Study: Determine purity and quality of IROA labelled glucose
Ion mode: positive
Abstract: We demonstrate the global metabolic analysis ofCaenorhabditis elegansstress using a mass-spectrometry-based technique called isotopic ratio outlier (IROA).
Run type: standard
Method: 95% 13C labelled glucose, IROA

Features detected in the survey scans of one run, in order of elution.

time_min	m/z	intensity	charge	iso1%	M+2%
1.67	142.959	9.8e5	-	-	-
1.67	111.969	7.6e5	-	-	-
1.67	141.964	3.2e5	-	-	-
1.67	264.026	2.8e5	-	-	-
1.67	183.102	2.2e5	-	-	-
1.67	77.999	1.7e5	-	-	-
1.67	139.963	2.4e6	-	-	-
1.67	97.969	4.9e5	-	-	-
1.67	114.964	3.5e5	-	-	-
1.67	120.533	2.3e5	-	-	-
1.67	209.154	2.2e5	-	-	-
1.67	83.050	2.1e5	-	-	-
1.68	92.523	2.5e5	-	-	-
1.68	94.046	2.0e5	-	-	-
1.68	165.557	2.5e5	-	-	-
1.68	209.082	2.1e5	-	-	-
1.69	100.932	4.7e5	-	-	-
1.69	208.101	3.7e5	-	-	-
1.69	105.070	2.2e5	-	-	-
1.69	213.160	2.1e5	-	-	-
1.69	87.063	1.9e5	-	-	-
1.69	196.040	1.9e5	-	-	-
1.69	130.086	1.7e5	-	-	-
1.70	140.996	6.9e5	-	-	-
1.70	156.973	6.7e5	-	-	-
1.70	150.083	3.1e5	-	-	-
1.70	198.001	2.2e5	-	-	-
1.70	174.549	2.2e5	-	-	-
1.70	207.115	2.0e5	-	-	-
1.70	125.964	5.0e5	-	-	-
1.70	151.089	2.3e5	-	-	-
1.70	133.075	2.2e5	-	-	-
1.70	133.043	2.1e5	-	-	-
1.70	113.042	2.0e5	-	-	-
1.71	130.068	6.4e5	-	-	-
1.71	224.044	3.0e5	-	-	-
1.71	124.076	2.2e5	-	-	-
1.72	173.541	4.1e5	-	-	-
1.72	217.993	2.5e6	-	-	-
1.72	104.034	1.9e6	-	-	-
1.72	122.028	1.0e6	-	-	-
1.72	185.022	8.1e5	-	-	-
1.72	110.520	5.3e5	-	-	-
1.72	202.021	3.4e5	-	-	-
1.72	121.526	3.3e5	-	-	-
1.72	123.035	3.0e5	-	-	-
1.72	221.094	2.2e5	-	-	-
1.72	310.110	1.9e5	-	-	-
1.73	222.972	5.6e5	-	-	-
1.73	363.050	5.4e5	-	-	-
1.73	119.525	5.3e5	-	-	-
1.73	216.990	5.2e5	-	-	-
1.73	259.020	4.4e5	-	-	-
1.73	133.064	4.1e5	-	-	-
1.73	101.024	3.9e5	-	-	-
1.73	306.590	2.1e5	-	-	-
1.73	272.134	2.0e5	-	-	-
1.73	131.080	1.9e5	-	-	-
1.73	174.043	9.5e5	-	-	-
1.73	179.005	3.2e5	-	-	-
1.73	362.047	2.4e5	-	-	-
1.73	234.996	2.2e5	-	-	-
1.74	141.020	2.6e5	-	-	-
1.74	225.098	2.5e5	-	-	-
1.74	83.050	2.1e5	-	-	-
1.74	197.075	1.9e5	-	-	-
1.75	394.153	4.4e5	-	-	-
1.75	117.048	3.6e5	-	-	-
1.75	89.045	3.5e5	-	-	-
1.75	307.092	2.3e5	-	-	-
1.75	143.071	2.3e5	-	-	-
1.76	89.065	2.4e5	-	-	-
1.76	244.111	2.4e5	-	-	-
1.76	130.086	2.2e5	-	-	-
1.76	183.985	2.1e5	-	-	-
1.76	188.995	1.7e5	-	-	-
1.77	97.992	3.0e5	-	-	-
1.77	193.029	2.4e5	-	-	-
1.77	204.123	2.3e5	-	-	-
1.77	130.532	3.5e5	-	-	-
1.77	202.984	2.7e5	-	-	-
1.77	221.002	2.1e5	-	-	-
1.77	152.528	1.9e5	-	-	-
1.78	200.001	9.1e5	-	-	-
1.78	189.007	8.9e5	-	-	-
1.78	167.029	3.9e5	-	-	-
1.78	345.057	3.6e5	-	-	-
1.78	221.982	3.5e5	-	-	-
1.78	195.024	2.6e5	-	-	-
1.78	127.037	2.5e5	-	-	-
1.78	89.020	2.3e5	-	-	-
1.78	88.024	1.8e6	-	-	-
1.78	165.046	9.0e5	-	-	-
1.78	203.972	5.5e5	-	-	-
1.78	244.998	4.9e5	-	-	-
1.78	263.022	3.3e5	-	-	-
1.78	164.545	2.8e5	-	-	-
1.78	206.980	1.9e5	-	-	-
1.79	105.055	9.4e5	-	-	-
1.79	184.992	5.4e5	-	-	-
